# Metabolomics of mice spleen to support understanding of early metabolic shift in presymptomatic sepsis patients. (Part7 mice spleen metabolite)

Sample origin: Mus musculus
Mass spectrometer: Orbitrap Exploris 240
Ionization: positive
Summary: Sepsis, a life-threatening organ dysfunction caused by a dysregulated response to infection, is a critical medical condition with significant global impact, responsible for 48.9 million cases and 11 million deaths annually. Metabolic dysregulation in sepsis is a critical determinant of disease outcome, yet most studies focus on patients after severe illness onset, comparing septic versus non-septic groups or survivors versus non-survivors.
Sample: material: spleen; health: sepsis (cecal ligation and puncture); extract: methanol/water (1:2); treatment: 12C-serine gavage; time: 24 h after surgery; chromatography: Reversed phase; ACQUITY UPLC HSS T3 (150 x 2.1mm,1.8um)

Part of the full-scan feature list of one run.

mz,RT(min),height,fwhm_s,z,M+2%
775.446,5.59,1.4e7,3,1,-
775.647,5.59,1.4e7,4,1,-
775.847,5.59,1.1e7,3,-,-
555.307,5.59,7.4e6,3,2,-
775.246,5.59,6.8e6,3,1,-
776.048,5.59,6.4e6,4,-,-
968.805,5.59,2.5e6,3,1,-
487.324,5.60,2.9e7,3,1,4
232.154,5.61,7.7e6,3,1,-
288.192,5.61,7.3e6,3,1,-
260.160,5.61,3.2e6,3,1,-
302.219,5.63,1.5e7,3,1,-
243.183,5.63,5.2e6,3,2,-
203.139,5.64,5.7e6,3,1,-
785.647,5.64,4.9e6,4,-,-
785.446,5.64,4.7e6,3,1,-
785.847,5.64,3.9e6,3,-,-
253.118,5.65,1.9e7,3,1,-
295.129,5.65,5.3e6,3,1,-
275.100,5.65,2.6e6,3,1,-
281.150,5.67,1.1e7,3,1,-
195.123,5.67,1.0e7,3,1,1
409.208,5.67,2.7e6,3,1,-
219.134,5.68,2.5e7,3,1,-
758.240,5.68,7.8e6,3,1,-
758.040,5.68,7.3e6,3,1,-
758.441,5.68,6.2e6,3,-,-
757.840,5.68,3.8e6,3,1,-
947.548,5.68,3.5e6,3,1,-
947.298,5.68,3.5e6,3,2,-
758.641,5.68,3.3e6,3,-,-
241.116,5.68,2.9e6,3,-,-
324.155,5.69,3.7e6,3,1,-
543.277,5.71,3.3e6,3,1,8
203.139,5.73,2.4e7,3,1,-
72.081,5.73,2.6e6,3,-,-
599.677,5.73,2.5e6,3,3,-
960.049,5.73,2.5e6,3,1,-
246.145,5.74,7.7e6,3,1,-
589.354,5.75,2.4e7,3,3,-
799.659,5.75,6.7e6,3,1,-
800.060,5.75,6.1e6,3,-,-
286.176,5.75,3.6e6,3,1,-
799.458,5.75,3.3e6,3,1,-
799.859,5.76,7.4e6,3,1,-
800.260,5.76,3.7e6,3,-,-
540.801,5.76,3.4e6,3,2,-
261.144,5.77,9.9e6,3,1,-
279.134,5.77,5.3e6,9,1,-
281.150,5.77,3.1e6,3,1,6
260.160,5.79,1.3e7,4,1,-
220.118,5.79,8.3e6,3,1,-
243.134,5.79,4.6e6,3,1,-
120.081,5.79,3.2e6,6,1,-
242.150,5.79,3.2e6,3,-,-
237.123,5.80,3.4e7,3,1,-
240.079,5.80,3.1e6,3,1,33
196.097,5.81,2.3e7,3,1,-
517.275,5.81,8.6e6,3,2,-
179.070,5.81,6.2e6,3,1,-
249.127,5.81,5.0e6,3,1,4
618.365,5.81,5.0e6,3,3,-
265.122,5.82,4.1e6,3,1,-
189.123,5.84,4.5e6,3,1,-
782.453,5.84,3.5e6,3,-,-
782.252,5.84,3.1e6,3,1,-
613.033,5.84,3.0e6,3,3,-
782.653,5.84,2.7e6,3,-,-
223.108,5.85,1.7e7,3,1,-
286.176,5.85,8.4e6,5,1,-
203.139,5.86,9.0e7,3,1,1
405.271,5.86,1.2e7,3,1,-
132.102,5.86,1.2e7,3,1,-
225.121,5.86,7.0e6,3,1,-
157.133,5.86,3.8e6,3,1,-
427.253,5.86,3.8e6,3,1,-
233.149,5.88,2.1e7,3,1,1
359.229,5.89,3.8e6,3,1,-
316.212,5.90,6.0e6,3,1,-
86.096,5.91,4.2e6,4,-,-
373.281,5.91,4.0e6,3,1,-
308.197,5.92,1.5e7,3,1,2
231.170,5.95,2.6e7,3,1,1
278.117,5.95,7.5e6,3,1,4
300.099,5.95,2.7e6,3,1,-
288.192,5.96,5.1e6,3,1,-
336.203,5.97,1.2e7,3,1,-
419.227,5.97,3.2e6,3,2,-
671.054,5.98,1.5e7,3,3,-
243.134,5.98,1.3e7,3,1,-
261.144,5.98,1.1e7,3,1,-
401.287,5.98,2.7e6,3,1,-
203.139,5.99,2.3e7,3,1,-
233.150,5.99,7.9e6,3,1,-
86.096,5.99,7.4e6,3,1,-
239.149,6.00,1.3e7,3,1,-
247.129,6.01,1.5e7,3,1,-
267.134,6.01,6.3e6,3,1,-
354.706,6.02,3.5e6,3,2,-
430.303,6.03,6.3e6,3,1,-
235.111,6.05,2.0e7,3,1,4
274.176,6.05,7.7e6,3,1,-
295.165,6.06,3.6e6,3,1,-
253.118,6.07,1.4e7,3,1,-
469.277,6.07,5.5e6,3,1,-
280.129,6.08,6.4e6,3,1,-
372.190,6.09,7.6e6,3,2,-
574.831,6.09,2.9e6,3,2,-
332.218,6.10,5.6e6,3,1,-
586.339,6.10,3.4e6,3,2,-
274.213,6.11,4.5e6,3,1,-
294.145,6.11,4.4e6,3,1,-
223.108,6.12,2.5e6,3,-,-
146.118,6.13,3.2e7,3,1,-
86.096,6.13,1.8e7,2,-,-
263.142,6.13,9.0e6,3,1,-
203.139,6.13,5.9e6,3,1,-
678.346,6.13,3.9e6,3,1,11
262.119,6.14,1.4e7,3,1,-
245.092,6.14,4.2e6,3,1,-
557.293,6.14,2.8e6,3,1,-
231.170,6.16,2.5e7,3,1,1
188.071,6.16,2.0e7,3,1,-
229.155,6.16,1.8e7,13,1,1
205.097,6.16,1.2e7,3,1,-
352.187,6.16,7.4e6,3,1,-
387.271,6.16,2.9e6,3,1,-
374.169,6.16,2.9e6,3,1,-
302.219,6.17,1.2e7,3,1,-
316.212,6.17,1.0e7,3,1,-
247.165,6.18,5.1e6,3,1,-
192.069,6.18,2.6e6,3,-,-
237.123,6.19,2.8e7,3,1,-
166.086,6.19,4.1e6,3,1,-
540.249,6.19,3.4e6,3,2,-
429.234,6.19,3.2e6,3,-,-
274.176,6.19,2.7e6,3,1,-
146.117,6.20,9.4e7,3,1,-
267.134,6.20,2.4e7,3,1,-
155.154,6.20,6.4e6,3,1,-
294.145,6.20,5.5e6,3,1,-
86.096,6.21,2.9e7,3,1,-
569.312,6.21,1.5e7,3,2,-
283.175,6.21,5.8e6,3,1,-
517.809,6.21,4.8e6,3,2,-
300.201,6.21,4.8e6,3,1,-
693.831,6.21,2.5e6,3,2,-
658.313,6.22,3.3e6,3,2,-
233.150,6.22,2.8e6,3,-,-
496.733,6.23,8.0e6,3,2,-
396.706,6.23,5.5e6,3,2,-
737.760,6.24,3.6e6,3,3,-
217.155,6.26,9.8e6,3,1,-
614.797,6.26,6.5e6,3,2,-
410.200,6.26,4.9e6,3,3,-
295.129,6.26,3.2e6,3,1,-
277.118,6.26,3.1e6,3,1,-
540.314,6.27,7.7e6,3,1,-
492.779,6.27,3.4e6,3,2,-
281.113,6.28,7.1e6,3,1,-
632.309,6.29,1.2e7,3,2,-
263.140,6.29,3.0e6,5,1,-
500.585,6.30,1.2e7,3,3,-
750.373,6.30,7.1e6,3,2,-
293.150,6.30,4.7e6,3,1,-
302.207,6.31,8.6e6,3,1,2
231.170,6.32,1.1e8,3,1,1
300.192,6.32,4.3e7,5,1,2
461.333,6.32,1.2e7,3,1,-
217.155,6.32,9.1e6,3,1,-
368.229,6.32,8.0e6,3,1,-
308.160,6.32,7.9e6,3,1,-
253.152,6.32,5.5e6,3,1,-
483.315,6.32,4.3e6,3,1,-
267.134,6.32,4.0e6,3,-,-
72.081,6.32,3.5e6,3,-,-
659.614,6.33,5.5e6,3,-,-
322.174,6.33,5.5e6,5,1,-
659.362,6.33,4.3e6,3,2,-
237.123,6.34,1.1e7,3,1,-
114.091,6.35,4.2e6,3,1,-
344.228,6.37,5.3e6,3,1,-
265.155,6.38,9.5e6,3,1,-
329.150,6.38,3.2e6,3,-,-
576.320,6.39,3.2e6,3,2,-
505.256,6.39,2.8e6,3,3,-
524.263,6.40,3.3e6,3,3,-
547.257,6.40,2.6e6,3,2,-
180.102,6.41,9.2e7,3,1,-
120.081,6.41,3.0e7,3,1,-
276.134,6.41,5.8e6,3,-,-
149.074,6.41,3.3e6,3,-,-
711.872,6.41,3.2e6,3,2,-
163.075,6.41,2.8e6,3,-,-
720.889,6.41,2.8e6,3,1,-
301.119,6.41,2.7e6,3,-,-
263.142,6.42,5.2e6,3,-,-
512.300,6.44,6.0e7,3,3,-
767.946,6.44,3.9e7,3,2,-
295.165,6.44,1.2e7,3,1,-
503.741,6.44,6.1e6,3,2,-
302.150,6.44,2.5e6,3,1,-
281.149,6.45,6.4e6,3,1,-
554.330,6.45,5.5e6,3,1,-
234.133,6.45,2.7e6,3,-,-
639.317,6.47,7.1e6,3,2,-
276.134,6.48,4.2e7,3,1,1
298.116,6.48,1.2e7,3,1,-
259.108,6.48,1.0e7,3,1,-
551.261,6.48,9.0e6,2,1,6
388.254,6.48,7.9e6,3,1,-
245.186,6.48,7.8e6,3,1,-
573.817,6.48,2.5e6,3,2,-
334.180,6.49,3.1e6,3,-,-
227.175,6.51,2.5e6,4,1,-
265.155,6.52,3.9e7,3,1,-
287.137,6.52,3.3e6,3,-,-
401.287,6.52,2.6e6,3,1,-
660.602,6.53,6.4e6,3,2,-
660.351,6.53,4.9e6,3,2,-
297.127,6.53,4.2e6,3,-,-
880.132,6.53,2.5e6,3,3,-
689.358,6.54,5.7e6,3,1,-
689.108,6.54,3.6e6,3,2,-
263.142,6.55,1.5e7,3,1,4
516.972,6.56,1.1e7,3,3,-
774.954,6.56,6.8e6,3,2,-
251.139,6.58,2.5e7,3,1,-
231.170,6.58,1.5e7,3,1,-
304.166,6.58,7.6e6,3,1,-
432.280,6.58,4.0e6,3,1,-
260.160,6.58,3.8e6,3,-,-
273.121,6.58,3.2e6,3,1,-
282.142,6.58,3.2e6,3,-,-
243.170,6.59,1.3e7,3,1,-
329.150,6.59,6.0e6,3,1,-
553.838,6.59,4.4e6,3,2,-
703.899,6.59,2.5e6,3,2,-
245.186,6.60,2.7e7,3,1,-
346.234,6.60,5.4e6,3,1,-
368.216,6.60,3.5e6,3,1,-
647.825,6.60,3.2e6,3,2,-
619.814,6.61,1.1e7,3,2,-
274.176,6.61,7.8e6,3,1,-
373.281,6.61,4.2e6,3,1,-
413.545,6.61,3.0e6,3,3,-
296.158,6.61,2.8e6,3,-,-
401.287,6.62,9.8e6,3,1,-
233.149,6.62,8.8e6,3,1,-
255.131,6.62,3.4e6,3,-,-
670.338,6.64,7.5e6,3,2,-
663.330,6.65,3.0e7,4,2,-
294.145,6.65,7.1e6,3,1,-
316.127,6.65,6.0e6,3,1,-
328.223,6.65,3.4e6,3,1,-
476.307,6.65,3.2e6,3,1,-
442.556,6.65,3.1e6,3,3,-
330.239,6.66,1.1e7,3,1,-
238.099,6.66,7.1e6,3,1,32
203.139,6.66,4.1e6,3,-,-
352.221,6.66,3.3e6,3,1,-
308.160,6.66,2.7e6,3,-,-
689.357,6.68,2.6e6,3,-,-
219.112,6.69,2.5e7,3,1,6
202.086,6.69,2.2e7,3,1,-
217.154,6.69,1.9e7,3,1,-
245.186,6.69,7.0e6,3,1,-
263.139,6.69,6.0e6,3,1,-
430.243,6.69,4.6e6,3,1,-
239.136,6.69,3.9e6,3,1,-
146.117,6.69,3.4e6,3,-,-
241.094,6.69,3.3e6,3,-,-
297.126,6.70,5.1e6,3,1,-
247.165,6.72,1.7e7,3,1,-
269.147,6.72,4.9e6,3,1,-
520.333,6.72,2.8e6,3,1,-
261.144,6.74,2.7e6,3,1,-
547.267,6.74,2.5e6,3,2,-
251.139,6.75,2.9e6,3,1,-
279.170,6.77,8.3e6,5,1,-
281.150,6.78,1.1e7,3,1,2
303.132,6.78,3.7e6,3,1,-
277.156,6.80,7.4e6,3,1,-
465.213,6.83,2.8e6,3,1,-
279.170,6.84,4.0e7,3,1,1
756.148,6.84,3.7e6,3,2,-
170.118,6.84,3.6e6,3,1,-
301.152,6.84,3.6e6,3,1,-
604.009,6.84,2.7e6,3,3,-
580.277,6.85,4.6e6,3,1,-
470.240,6.87,3.1e6,3,2,-
487.259,6.87,3.1e6,3,2,-
159.065,6.90,5.5e6,3,1,-
236.113,6.90,4.6e6,3,1,-
146.118,6.91,4.4e6,2,1,-
309.181,6.91,3.7e6,3,1,-
245.186,6.92,1.0e8,3,1,1
267.168,6.92,1.4e7,3,1,-
489.365,6.92,8.6e6,3,1,-
313.155,6.92,4.4e6,3,1,-
217.107,6.92,4.3e6,3,1,-
318.181,6.93,3.3e6,3,1,-
343.165,6.94,2.5e6,3,1,-
759.652,6.95,9.7e6,3,1,-
759.401,6.95,6.1e6,3,2,-
760.153,6.95,4.3e6,3,-,-
279.170,6.96,9.7e6,3,1,-
344.254,7.00,1.3e7,3,1,2
366.236,7.00,3.5e6,3,1,-
693.348,7.02,2.6e6,4,2,-
736.864,7.03,8.5e6,3,2,-
277.158,7.03,2.8e6,3,1,-
259.202,7.10,1.2e7,3,1,-
159.065,7.13,2.5e6,5,1,-
352.160,7.14,2.7e7,3,1,3
275.113,7.14,1.3e7,3,1,2
357.116,7.14,5.5e6,3,1,-
209.201,7.17,7.5e6,3,1,-
251.185,7.21,2.5e6,5,1,-
293.186,7.22,1.2e7,3,1,-
218.211,7.22,4.3e6,3,1,-
315.168,7.22,4.0e6,3,1,-
183.078,7.24,4.5e6,3,-,-
161.096,7.26,3.8e6,3,1,-
163.133,7.32,1.8e7,3,1,-
107.070,7.32,7.9e6,3,-,-
89.060,7.32,5.2e6,3,-,-
358.270,7.33,5.0e6,3,1,-
380.252,7.33,2.6e6,3,-,-
171.149,7.37,3.2e7,3,1,-
300.228,7.37,3.7e6,3,-,-
255.207,7.37,2.5e6,3,-,-
200.165,7.39,5.7e6,3,1,-
322.210,7.39,4.4e6,3,-,-
254.173,7.39,3.2e6,3,-,-
796.451,7.42,3.6e6,4,-,-
767.101,7.42,3.6e6,4,-,-
766.915,7.42,2.7e6,3,1,-
457.339,7.42,2.7e6,3,-,-
767.064,7.43,4.2e6,3,-,-
828.348,7.43,3.9e6,3,-,-
767.026,7.43,3.8e6,3,-,-
796.527,7.43,3.8e6,3,-,-
796.412,7.43,3.7e6,3,1,-
796.333,7.43,3.6e6,3,1,-
796.488,7.43,3.4e6,3,-,-
766.990,7.43,3.1e6,3,1,-
739.633,7.43,3.1e6,3,-,-
796.372,7.43,3.0e6,3,1,-
862.735,7.43,2.9e6,3,-,-
828.267,7.44,3.2e6,3,-,-
766.952,7.44,3.2e6,3,1,27
767.138,7.44,2.9e6,3,-,-
707.389,7.46,2.7e6,3,-,-
707.138,7.46,2.6e6,3,-,-
703.634,7.51,1.0e7,3,2,-
703.383,7.51,6.2e6,3,2,-
965.745,7.52,2.6e6,3,-,-
187.126,7.54,1.2e7,3,1,-
214.090,7.56,8.6e6,3,1,-
364.197,7.58,7.6e6,3,1,-
369.152,7.58,3.3e6,3,-,-
246.243,7.64,6.2e6,3,1,-
87.044,7.65,2.5e6,3,-,-
226.180,7.72,1.3e7,3,1,-
244.191,7.72,5.2e6,3,-,-
266.173,7.72,2.5e6,3,-,-
228.196,7.75,7.7e7,3,1,1
282.204,7.75,2.2e7,3,1,-
193.159,7.75,6.4e6,3,1,-
211.169,7.75,6.3e6,3,1,-
175.148,7.75,3.5e6,3,1,-
229.180,7.75,2.6e6,4,-,-
250.178,7.76,2.4e7,4,1,-
163.112,7.76,1.6e7,3,1,-
135.080,7.76,2.6e6,3,-,-
266.152,7.76,2.5e6,4,1,-
87.080,7.79,2.3e7,9,-,-
223.064,7.83,1.8e7,3,-,-
263.056,7.83,3.2e6,3,-,-
87.080,7.84,2.5e7,3,-,-
158.154,7.86,5.1e6,3,1,-
327.008,7.88,1.7e7,3,1,93
251.000,7.88,5.4e6,3,1,61
331.002,7.88,5.4e6,3,1,11
87.080,7.89,2.8e7,4,-,-
73.065,7.89,8.2e6,44,-,-
393.286,7.90,4.4e6,3,1,-
72.081,7.97,5.7e6,66,-,-
83.086,7.97,5.4e6,3,-,-
239.162,7.97,5.3e6,3,1,-
199.169,7.97,4.6e6,3,1,-
87.080,7.99,2.8e7,6,-,-
338.342,8.01,1.0e7,20,1,3
360.324,8.01,2.9e6,20,1,-
274.274,8.02,3.3e7,3,1,2
87.080,8.05,3.0e7,6,-,-
415.212,8.07,1.2e7,3,1,4
432.238,8.07,7.3e6,3,1,-
616.176,8.09,3.4e7,3,1,8
